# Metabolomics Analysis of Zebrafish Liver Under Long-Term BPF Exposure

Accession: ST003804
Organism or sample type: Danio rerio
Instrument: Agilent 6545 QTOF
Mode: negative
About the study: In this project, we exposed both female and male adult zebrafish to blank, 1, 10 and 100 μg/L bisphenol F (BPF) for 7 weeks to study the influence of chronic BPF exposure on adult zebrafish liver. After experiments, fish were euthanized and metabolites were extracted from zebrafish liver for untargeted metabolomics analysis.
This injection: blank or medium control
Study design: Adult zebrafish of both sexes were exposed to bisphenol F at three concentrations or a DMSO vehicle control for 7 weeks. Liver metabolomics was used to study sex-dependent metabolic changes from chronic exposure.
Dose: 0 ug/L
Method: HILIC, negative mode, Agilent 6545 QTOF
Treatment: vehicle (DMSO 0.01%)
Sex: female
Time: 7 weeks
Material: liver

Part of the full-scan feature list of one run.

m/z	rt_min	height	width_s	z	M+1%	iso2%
149.0	5.68	4.0e2	5	-	-	-
165.0	5.70	3.7e2	12	-	-	-
87.0	5.70	3.5e2	34	-	-	-
464.0	5.72	5.8e2	12	-	-	-
455.0	5.72	4.5e2	10	-	-	-
585.0	5.72	3.8e2	11	-	-	-
486.1	5.72	2.5e2	5	-	-	-
483.0	5.73	5.8e2	12	-	-	-
573.1	5.75	3.1e2	8	-	-	-
378.0	5.75	2.5e2	6	-	-	-
306.0	5.77	6.1e2	9	-	-	-
462.0	5.77	4.3e2	12	-	-	-
157.1	5.77	3.1e2	27	-	-	-
636.9	5.78	4.0e2	11	-	-	-
117.0	5.78	3.2e2	8	-	-	-
558.0	5.80	5.6e2	12	-	-	-
567.0	5.80	4.6e2	11	-	-	-
507.0	5.80	4.1e2	10	-	-	-
465.0	5.82	4.0e2	17	-	-	-
158.0	5.87	4.8e2	7	-	-	-
535.0	5.88	6.5e2	9	-	-	-
455.1	5.88	3.9e2	7	-	-	-
282.0	5.90	5.0e2	7	-	-	-
248.1	5.90	4.9e2	7	-	-	-
165.0	5.90	3.5e2	9	-	-	-
543.0	5.92	6.6e2	11	-	-	-
217.0	5.92	3.6e2	8	-	-	-
149.0	5.92	3.5e2	10	-	-	-
345.0	5.92	3.4e2	5	-	-	-
354.1	5.92	3.2e2	5	-	-	-
237.1	5.92	3.1e2	15	-	-	-
541.1	5.93	6.2e2	9	-	-	-
131.0	5.93	5.9e2	24	-	-	-
373.0	5.93	5.5e2	19	-	-	-
239.0	5.93	5.3e2	11	-	-	-
317.0	5.93	4.9e2	8	-	-	-
85.0	5.93	4.6e2	11	-	-	-
438.0	5.95	5.9e2	8	-	-	-
517.0	5.95	5.3e2	8	-	-	-
518.8	5.95	5.1e2	10	-	-	-
406.9	5.95	4.2e2	9	-	-	-
210.9	5.95	3.8e2	13	-	-	-
324.1	5.95	3.6e2	6	-	-	-
510.9	5.95	3.1e2	7	-	-	-
473.8	5.97	6.4e2	12	-	-	-
299.0	5.97	6.3e2	9	-	-	-
492.9	5.97	5.9e2	11	-	-	-
401.1	5.97	4.6e2	5	-	-	-
416.9	5.97	4.6e2	10	-	-	-
395.9	5.97	4.3e2	9	-	-	-
143.1	5.98	3.8e2	34	-	-	-
236.1	5.98	3.7e2	5	-	-	-
552.8	5.98	3.2e2	8	-	-	-
546.9	5.98	3.2e2	6	-	-	-
570.8	5.98	2.8e2	6	-	-	-
273.1	6.00	5.6e2	6	-	-	-
370.9	6.00	5.4e2	18	-	-	-
85.0	6.02	3.4e2	8	-	-	-
377.0	6.02	2.7e2	4	-	-	-
383.1	6.03	6.0e2	7	-	-	-
368.1	6.05	5.5e2	12	-	-	-
261.1	6.05	4.2e2	4	-	-	-
233.9	6.05	3.6e2	16	-	-	-
111.0	6.07	3.6e2	8	-	-	-
117.0	6.07	3.1e2	9	-	-	-
266.1	6.08	6.5e2	7	-	-	-
355.0	6.10	5.2e2	5	-	-	-
199.0	6.10	4.7e2	6	-	-	-
347.0	6.10	4.1e2	5	-	-	-
316.0	6.17	5.3e2	8	-	-	-
234.9	6.17	3.4e2	14	-	-	-
385.1	6.18	4.0e2	4	-	-	-
115.1	6.20	4.9e2	45	-	-	-
279.0	6.22	6.1e2	11	-	-	-
999.1	6.25	3.8e2	9	-	-	-
749.1	6.27	5.8e2	11	-	-	-
874.1	6.28	5.6e2	10	-	-	-
501.0	6.28	3.9e2	7	-	-	-
111.9	6.30	3.1e2	5	-	-	-
374.0	6.32	6.3e2	9	-	-	-
560.9	6.32	2.6e2	7	-	-	-
423.0	6.35	4.2e2	4	-	-	-
401.9	6.37	4.0e2	16	-	-	-
404.1	6.37	3.2e2	6	-	-	-
87.0	6.38	3.4e2	27	-	-	-
163.0	6.40	5.9e2	29	-	-	-
479.9	6.40	4.3e2	6	-	-	-
272.9	6.44	3.8e2	31	-	-	-
215.1	6.44	3.3e2	12	-	-	-
210.9	6.45	2.3e2	5	-	-	-
125.0	6.49	4.5e2	4	-	-	-
288.1	6.50	5.8e2	7	-	-	-
128.0	6.50	3.7e2	8	-	-	-
187.0	6.50	3.7e2	9	-	-	-
105.9	6.52	2.4e2	8	-	-	-
261.0	6.54	4.8e2	7	-	-	-
157.1	6.54	3.1e2	42	-	-	-
159.0	6.55	5.7e2	9	-	-	-
377.0	6.55	4.3e2	16	-	-	-
111.0	6.55	4.1e2	10	-	-	-
